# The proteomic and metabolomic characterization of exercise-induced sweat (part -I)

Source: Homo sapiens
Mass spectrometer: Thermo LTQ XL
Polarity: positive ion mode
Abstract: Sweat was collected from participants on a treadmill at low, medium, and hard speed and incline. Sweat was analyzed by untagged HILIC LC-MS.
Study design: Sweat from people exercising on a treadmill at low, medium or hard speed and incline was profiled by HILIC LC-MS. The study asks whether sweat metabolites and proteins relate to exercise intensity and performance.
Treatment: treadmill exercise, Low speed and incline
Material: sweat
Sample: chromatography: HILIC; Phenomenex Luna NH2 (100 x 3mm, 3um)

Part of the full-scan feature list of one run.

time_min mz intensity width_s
1.73 86.096 8.7e4 2
1.74 83.060 9.7e4 2
1.77 139.049 1.0e5 2
1.82 75.100 8.3e4 1
1.83 124.087 1.2e5 5
1.84 60.080 1.1e5 2
1.85 90.055 1.1e5 7
1.90 72.080 9.5e4 2
1.92 139.050 1.1e5 3
1.93 124.087 1.2e5 5
2.00 86.097 8.3e4 2
2.04 90.055 1.2e5 4
2.04 87.091 1.1e5 1
2.09 139.050 1.3e5 3
2.09 73.076 9.0e4 4
2.10 87.091 1.2e5 2
2.12 90.091 1.1e5 3
2.13 86.096 9.3e4 1
2.14 75.100 8.6e4 2
2.15 90.055 1.1e5 3
2.20 90.091 9.5e4 2
2.21 73.076 9.6e4 4
2.23 87.091 1.3e5 2
2.28 90.091 1.1e5 2
2.34 90.091 1.3e5 1
2.34 90.055 1.0e5 1
2.35 73.076 8.9e4 1
2.36 75.100 9.0e4 2
2.38 90.055 1.2e5 4
2.38 90.091 9.0e4 2
2.41 83.060 9.4e4 1
2.42 75.099 9.8e4 2
2.43 90.091 1.2e5 3
2.46 195.122 1.3e5 4
2.48 86.096 1.0e5 1
2.48 73.076 1.2e5 1
2.54 61.039 1.3e5 2
2.57 409.149 1.0e5 1
2.62 409.149 1.2e5 3
2.63 61.039 1.1e5 5
2.65 72.080 8.3e4 1
2.66 86.096 9.1e4 1
2.72 83.060 9.6e4 1
2.74 87.091 9.7e4 4
2.82 130.050 8.8e4 2
2.92 87.092 9.5e4 1
2.93 90.055 1.1e5 4
3.01 195.122 1.3e5 3
3.04 90.055 1.2e5 3
3.15 124.087 9.3e4 1
3.19 186.870 1.3e5 1
3.19 166.086 1.1e5 1
3.20 90.055 1.2e5 2
3.22 124.087 1.2e5 2
3.23 83.060 1.1e5 2
3.24 166.086 1.2e5 2
3.25 62.060 9.7e4 1
3.29 409.152 1.1e5 1
3.30 124.086 1.3e5 4
3.31 61.039 9.9e4 1
3.34 92.110 1.1e5 2
3.36 166.086 9.5e4 1
3.36 217.105 1.3e5 7
3.40 86.096 1.3e5 2
3.48 186.862 1.3e5 1
3.48 86.096 1.1e5 4
3.48 72.080 1.0e5 1
3.49 195.122 1.3e5 14
3.49 125.937 1.0e5 1
3.50 84.911 1.1e5 2
3.51 92.110 1.2e5 1
3.52 61.039 7.7e4 2
3.54 125.937 1.1e5 1
3.55 217.105 1.2e5 2
3.57 87.091 1.1e5 1
3.58 125.937 1.0e5 1
3.61 87.092 1.3e5 2
3.67 86.096 1.0e5 4
3.70 90.055 1.3e5 3
3.77 90.055 1.2e5 2
3.84 195.123 9.8e4 1
3.84 74.060 1.2e5 3
3.88 124.922 1.1e5 3
3.90 105.042 8.6e4 2
3.98 156.072 1.2e5 1
4.10 74.060 1.1e5 4
4.12 124.923 1.0e5 1
4.12 124.087 8.7e4 1
4.13 186.855 1.2e5 1
4.13 86.096 9.2e4 1
4.15 186.891 1.3e5 1
4.16 156.073 1.0e5 1
4.21 156.072 1.1e5 4
4.22 124.086 1.2e5 1
4.25 268.021 1.3e5 2
4.26 90.055 1.3e5 2
4.30 124.087 1.2e5 3
4.31 74.060 1.2e5 4
4.33 195.122 1.1e5 2
4.35 86.096 9.2e4 3
4.39 122.924 9.6e4 2
4.43 90.055 1.0e5 3
4.47 72.081 1.0e5 6
4.52 182.081 8.0e4 1
4.53 233.079 1.1e5 3
4.59 86.096 1.2e5 1
4.61 90.055 1.3e5 4
4.63 195.122 1.1e5 2
4.64 86.097 9.0e4 1
4.65 87.091 1.2e5 3
4.67 233.078 8.3e4 2
4.70 72.081 1.2e5 2
4.75 122.084 1.1e5 1
4.81 136.982 1.1e5 3
4.91 115.086 1.3e5 3
4.94 242.926 1.0e5 2
4.96 115.086 1.2e5 4
5.09 86.096 1.1e5 1
5.10 115.087 9.3e4 1
5.10 72.081 1.0e5 2
5.13 90.091 1.1e5 1
5.13 122.084 1.0e5 2
5.13 124.087 9.4e4 1
5.17 90.055 8.9e4 2
5.22 72.080 1.3e5 3
5.24 186.886 1.3e5 2
5.27 90.091 1.3e5 2
5.32 86.096 1.0e5 4
5.33 72.080 1.0e5 1
5.35 195.122 1.1e5 3
5.37 90.091 1.3e5 5
5.41 115.087 9.5e4 2
5.43 122.084 1.1e5 4
5.48 124.087 1.0e5 2
5.49 86.096 1.0e5 1
5.50 72.081 1.1e5 2
5.51 90.091 1.2e5 3
5.52 186.860 1.1e5 1
5.54 75.100 1.1e5 1
5.56 73.076 1.0e5 2
5.56 124.100 1.2e5 2
5.61 81.988 1.2e5 1
5.62 75.100 1.1e5 4
5.62 65.019 1.0e5 3
5.67 124.087 1.3e5 4
5.71 94.062 8.5e4 2
5.73 72.081 1.2e5 1
5.75 94.062 8.3e4 2
5.79 86.096 1.3e5 1
5.80 75.100 1.2e5 2
5.83 122.084 1.1e5 2
5.83 73.076 9.4e4 2
5.87 75.100 1.1e5 4
6.04 73.076 9.9e4 1
6.10 86.096 9.9e4 3
6.14 86.096 1.1e5 2
6.18 76.039 1.2e5 4
6.25 76.039 1.0e5 2
6.37 86.096 1.2e5 6
6.46 83.060 1.1e5 2
6.67 86.096 1.2e5 1
6.74 73.076 1.3e5 3
6.75 84.081 1.2e5 3
6.80 73.076 1.2e5 1
6.83 235.092 1.3e5 1
6.87 212.150 1.1e5 3
6.92 212.148 1.3e5 1
6.92 73.076 9.2e4 1
7.17 83.061 9.8e4 1
7.42 73.076 1.2e5 1
7.47 73.076 1.1e5 2
7.57 133.097 1.2e5 1
7.79 124.087 1.2e5 1
8.25 110.008 1.2e5 1
8.26 73.076 1.3e5 2
8.43 73.076 1.1e5 1
8.49 83.060 1.1e5 2
8.50 73.076 1.1e5 2
8.55 124.086 1.1e5 2
8.68 212.148 1.3e5 2
9.09 240.180 1.3e5 1
9.26 72.080 1.3e5 2
9.28 90.091 1.3e5 1
9.28 73.076 1.3e5 1
10.03 90.091 1.3e5 1
10.09 72.080 1.2e5 3
10.10 90.091 1.2e5 2
10.34 87.091 1.2e5 2
11.10 171.149 1.3e5 1
11.18 75.099 1.1e5 2
11.19 133.106 1.1e5 1
12.80 72.081 1.3e5 1
12.81 75.100 1.2e5 3
12.97 166.086 1.3e5 2
13.03 75.100 1.2e5 1
13.06 102.127 1.2e5 2
13.09 72.081 1.3e5 2
13.15 73.076 1.0e5 2
13.16 83.060 1.3e5 2
13.16 72.080 1.2e5 2
